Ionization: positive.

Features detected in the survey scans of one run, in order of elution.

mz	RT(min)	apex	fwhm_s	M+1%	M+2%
704.690	17.68	4.0e1	3	-	-
570.580	17.68	3.1e1	6	-	-
700.660	17.68	3.0e1	5	-	-
1382.743	17.68	2.4e1	5	-	-
658.633	17.69	5.1e1	10	-	-
583.582	17.69	3.7e1	7	-	-
558.493	17.69	3.4e1	8	-	-
509.487	17.69	2.8e1	5	-	-
553.541	17.70	4.6e1	3	-	-
496.482	17.70	3.6e1	18	-	-
518.472	17.70	3.2e1	5	-	-
657.598	17.70	3.0e1	9	-	-
492.453	17.70	2.9e1	10	-	-
480.461	17.70	2.1e1	5	-	-
265.964	17.71	8.1e1	10	-	-
646.618	17.71	7.0e1	8	-	-
520.487	17.71	4.1e1	5	-	-
670.627	17.71	3.0e1	7	-	-
673.879	17.71	3.0e1	6	-	-
705.686	17.71	2.1e1	10	-	-
576.544	17.72	8.2e1	13	-	-
648.631	17.72	7.8e1	3	-	-
562.530	17.72	7.5e1	11	-	-
630.589	17.72	7.4e1	8	-	-
546.502	17.72	4.5e1	6	-	-
512.513	17.72	4.5e1	8	-	-
563.526	17.72	4.1e1	6	-	-
617.569	17.72	3.7e1	8	-	-
584.597	17.72	3.5e1	3	-	-
480.452	17.72	2.5e1	5	-	-
1217.771	17.72	2.1e1	3	-	-
468.453	17.72	1.9e1	4	-	-
550.531	17.72	8.0e1	8	-	-
635.626	17.72	5.4e1	9	-	-
672.636	17.72	5.4e1	4	-	-
591.566	17.72	5.4e1	5	-	-
690.670	17.72	5.3e1	6	-	-
688.664	17.72	5.2e1	11	-	-
105.954	17.72	3.2e1	12	-	-
945.828	17.72	3.1e1	4	-	-
605.896	17.72	3.0e1	4	-	-
511.507	17.72	3.0e1	5	-	-
636.642	17.73	9.1e1	7	-	-
540.547	17.73	7.5e1	10	-	-
508.491	17.73	5.8e1	4	-	-
605.578	17.73	4.9e1	12	-	-
678.683	17.73	4.8e1	7	-	-
685.434	17.73	4.6e1	6	-	-
677.678	17.73	4.2e1	6	-	-
628.563	17.73	3.8e1	4	-	-
486.263	17.73	2.1e1	5	-	-
486.483	17.73	1.9e1	5	-	-
524.510	17.74	8.2e1	8	-	-
593.581	17.74	5.6e1	10	-	-
544.488	17.74	3.5e1	4	-	-
659.640	17.74	3.4e1	4	-	-
556.567	17.74	3.0e1	5	-	-
497.482	17.74	2.3e1	4	-	-
585.527	17.74	2.1e1	5	-	-
618.595	17.75	9.0e1	9	-	-
568.573	17.75	7.4e1	8	-	-
664.668	17.75	7.0e1	5	-	-
579.560	17.75	5.7e1	5	-	-
642.592	17.75	4.4e1	4	-	-
702.676	17.75	4.3e1	10	-	-
523.489	17.75	3.2e1	5	-	-
507.457	17.75	2.8e1	2	-	-
537.905	17.75	2.7e1	4	-	-
401.937	17.75	2.6e1	5	-	-
632.603	17.76	8.9e1	5	-	-
554.553	17.76	8.1e1	4	-	-
610.617	17.76	8.1e1	17	52	-
602.558	17.76	7.1e1	7	-	-
534.493	17.76	5.5e1	5	-	-
676.664	17.76	5.4e1	3	-	-
522.500	17.76	5.1e1	11	-	-
600.549	17.76	4.7e1	4	-	-
651.656	17.76	4.5e1	11	-	-
498.500	17.76	4.1e1	6	-	-
700.670	17.76	4.0e1	3	-	-
157.082	17.76	3.7e1	5	-	-
906.809	17.76	3.6e1	4	-	-
541.547	17.76	3.3e1	9	-	-
484.486	17.76	2.5e1	8	-	-
521.486	17.76	2.5e1	4	-	-
660.634	17.77	7.7e1	9	-	-
548.511	17.77	7.5e1	7	-	-
588.539	17.77	6.3e1	3	-	-
663.664	17.77	4.3e1	4	-	-
537.515	17.77	4.2e1	8	-	-
682.632	17.77	3.3e1	5	-	-
528.541	17.77	2.6e1	5	-	-
636.630	17.78	8.6e1	4	-	-
510.499	17.78	6.2e1	13	-	-
526.526	17.78	5.6e1	3	-	-
652.645	17.78	5.3e1	3	-	-
692.700	17.78	4.5e1	5	-	-
672.648	17.78	4.4e1	5	-	-
614.556	17.78	4.3e1	6	-	-
525.521	17.78	2.5e1	3	-	-
662.653	17.78	8.5e1	11	-	-
623.634	17.79	5.1e1	6	-	-
633.613	17.79	4.9e1	7	-	-
674.650	17.80	6.3e1	5	-	-
484.831	17.80	5.0e1	4	-	-
706.695	17.80	2.9e1	6	-	-
137.967	17.82	6.8e1	4	-	-
313.903	17.82	6.7e1	3	-	-
304.890	17.82	5.7e1	4	-	-
121.958	17.82	5.7e1	2	-	-
103.507	17.82	4.5e1	3	-	-
341.913	17.83	6.7e1	4	-	-
243.882	17.83	6.0e1	7	-	-
435.250	17.83	5.7e1	2	-	-
183.967	17.83	4.6e1	3	-	-
169.978	17.84	8.7e1	11	-	-
239.889	17.85	4.5e1	6	-	-
147.965	17.85	3.6e1	5	-	-
163.992	17.85	2.8e1	4	-	-
441.820	17.86	2.1e1	4	-	-
294.867	17.87	4.2e1	5	-	-
174.956	17.88	6.4e1	3	-	-
294.858	17.88	5.2e1	4	-	-
320.872	17.89	5.6e1	4	-	-
160.954	17.89	5.0e1	3	-	-
145.933	17.90	6.1e1	9	-	-
112.018	17.90	4.4e1	6	-	-
112.959	17.91	7.2e1	16	-	-
110.519	17.91	3.6e1	15	-	-
151.953	17.91	2.6e1	6	-	-
114.967	17.92	7.7e1	15	-	-
171.990	17.92	6.6e1	9	-	-
144.983	17.92	5.1e1	3	-	-
363.796	17.92	4.3e1	4	-	-
109.021	17.92	1.9e1	8	-	-
408.782	17.93	7.3e1	3	-	-
246.861	17.93	6.8e1	4	-	-
156.967	17.93	5.5e1	5	-	-
117.935	17.93	3.2e1	14	-	-
256.894	17.93	2.9e1	7	-	-
183.983	17.93	2.5e1	7	-	-
122.965	17.93	1.9e1	11	-	-
159.968	17.94	8.0e1	24	-	-
147.968	17.94	7.6e1	11	-	-
127.455	17.94	2.1e1	6	-	-
139.966	17.94	7.4e1	3	-	-
414.744	17.94	4.5e1	2	-	-
136.463	17.94	2.5e1	4	-	-
410.775	17.94	2.4e1	5	-	-
163.988	17.94	2.2e1	10	-	-
350.873	17.95	2.8e1	2	-	-
310.846	17.96	5.7e1	6	-	-
334.867	17.97	6.4e1	3	-	-
338.842	17.97	5.6e1	5	-	-
187.956	17.97	2.0e1	6	-	-
455.763	17.98	3.4e1	7	-	-
185.916	17.98	2.9e1	7	-	-
210.924	17.99	5.6e1	5	-	-
310.852	17.99	5.0e1	5	-	-
350.865	17.99	3.0e1	3	-	-
607.650	17.99	2.7e1	5	-	-
415.759	17.99	2.3e1	5	-	-
133.972	17.99	2.1e1	7	-	-
125.468	17.99	2.1e1	10	-	-
305.866	17.99	5.1e1	5	-	-
385.822	18.00	6.9e1	5	-	-
293.844	18.00	4.5e1	6	-	-
386.829	18.00	3.7e1	4	-	-
503.754	18.00	2.3e1	8	-	-
576.672	18.00	1.9e1	5	-	-
426.852	18.00	1.7e1	7	-	-
334.872	18.01	7.4e1	3	-	-
453.770	18.01	2.0e1	5	-	-
385.829	18.02	6.2e1	6	-	-
165.447	18.02	4.1e1	14	-	-
195.919	18.02	2.3e1	6	-	-
133.969	18.03	2.4e1	11	-	-
210.926	18.05	4.4e1	4	-	-
185.958	18.05	3.6e1	6	-	-
111.970	18.05	7.8e1	12	-	-
246.867	18.05	6.6e1	4	-	-
145.929	18.05	3.4e1	5	-	-
305.869	18.06	5.3e1	4	-	-
310.850	18.06	4.6e1	3	-	-
416.768	18.06	1.9e1	2	-	-
338.842	18.07	5.3e1	9	-	-
414.749	18.07	5.3e1	16	-	-
223.913	18.07	2.8e1	5	-	-
131.969	18.07	2.7e1	11	-	-
131.934	18.07	1.9e1	7	-	-
293.846	18.08	5.2e1	11	-	-
140.962	18.08	3.4e1	8	-	-
263.865	18.08	3.1e1	5	-	-
100.509	18.09	1.7e1	11	-	-
142.966	18.10	7.3e1	8	-	-
334.873	18.10	5.9e1	5	-	-
338.838	18.10	5.4e1	5	-	-
126.958	18.10	2.1e1	3	-	-
408.789	18.11	3.6e1	9	-	-
303.886	18.12	3.6e1	5	-	-
305.876	18.13	4.3e1	4	-	-
287.884	18.15	6.0e1	5	-	-
241.884	18.16	2.1e1	4	-	-
385.833	18.16	1.9e1	5	-	-
263.869	18.18	2.6e1	4	-	-
259.882	18.19	2.4e1	4	-	-
144.935	18.19	1.9e1	8	-	-
184.989	18.19	1.7e1	6	-	-
338.847	18.20	3.5e1	7	-	-
142.960	18.21	5.2e1	4	-	-
115.968	18.21	3.1e1	7	-	-
159.965	18.24	4.7e1	6	-	-
234.945	18.24	3.6e1	11	-	-
112.955	18.25	2.3e1	4	-	-
156.966	18.25	2.0e1	5	-	-
186.954	18.27	5.3e1	4	-	-
139.968	18.27	4.7e1	5	-	-
145.932	18.27	4.3e1	10	-	-
293.854	18.28	2.4e1	4	-	-
149.949	18.28	1.7e1	4	-	-
408.791	18.30	2.4e1	12	-	-
118.943	18.30	2.1e1	4	-	-
193.918	18.32	4.7e1	5	-	-
414.745	18.32	2.7e1	10	-	-
154.979	18.32	3.1e1	4	-	-
112.961	18.32	2.5e1	5	-	-
263.864	18.36	2.5e1	6	-	-
139.964	18.38	4.6e1	5	-	-
139.964	18.41	3.6e1	18	-	-
142.960	18.43	4.1e1	5	-	-
193.922	18.45	5.4e1	11	-	-
338.847	18.48	2.9e1	4	-	-
159.968	18.51	3.4e1	6	-	-
186.959	18.54	4.2e1	12	-	-
263.868	18.54	2.6e1	6	-	-
145.933	18.54	4.6e1	11	-	-
163.941	18.56	1.7e1	5	-	-
118.945	18.57	4.4e1	8	-	-
338.840	18.57	1.9e1	3	-	-
338.849	18.60	2.5e1	6	-	-
146.936	18.60	1.8e1	3	-	-
263.863	18.61	2.1e1	5	-	-
100.931	18.64	1.7e1	7	-	-
128.949	18.67	4.9e1	4	-	-
143.959	18.67	3.3e1	4	-	-
145.932	18.71	4.7e1	8	-	-
263.867	18.71	1.7e1	5	-	-
142.962	18.75	3.1e1	5	-	-
246.861	18.76	1.8e1	4	-	-
159.960	18.78	2.1e1	5	-	-
130.965	18.81	4.7e1	7	-	-
143.958	18.82	4.0e1	8	-	-
145.937	18.85	4.4e1	4	-	-
193.921	18.86	1.9e1	7	-	-
118.943	18.88	4.8e1	48	-	-
142.963	18.90	2.7e1	7	-	-
241.884	18.92	2.9e1	4	-	-
117.935	18.94	4.5e1	22	-	-
139.965	18.97	1.8e1	4	-	-
139.968	18.99	2.5e1	8	-	-
145.931	19.00	4.0e1	7	-	-
186.958	19.00	3.4e1	4	-	-
143.957	19.01	3.2e1	9	-	-
146.934	19.01	1.8e1	8	-	-
163.944	19.05	2.0e1	9	-	-
142.960	19.08	2.2e1	4	-	-
107.952	19.10	2.3e1	26	-	-
193.921	19.11	1.6e1	5	-	-
186.958	19.15	3.0e1	4	-	-
117.936	19.15	4.3e1	23	-	-
142.965	19.15	1.9e1	4	-	-
145.930	19.24	5.1e1	7	-	-
146.939	19.26	1.9e1	7	-	-
113.961	19.26	5.5e1	6	-	-
163.942	19.31	2.1e1	11	-	-
159.970	19.31	1.9e1	7	-	-
146.939	19.34	1.9e1	7	-	-
186.956	19.36	2.7e1	3	-	-
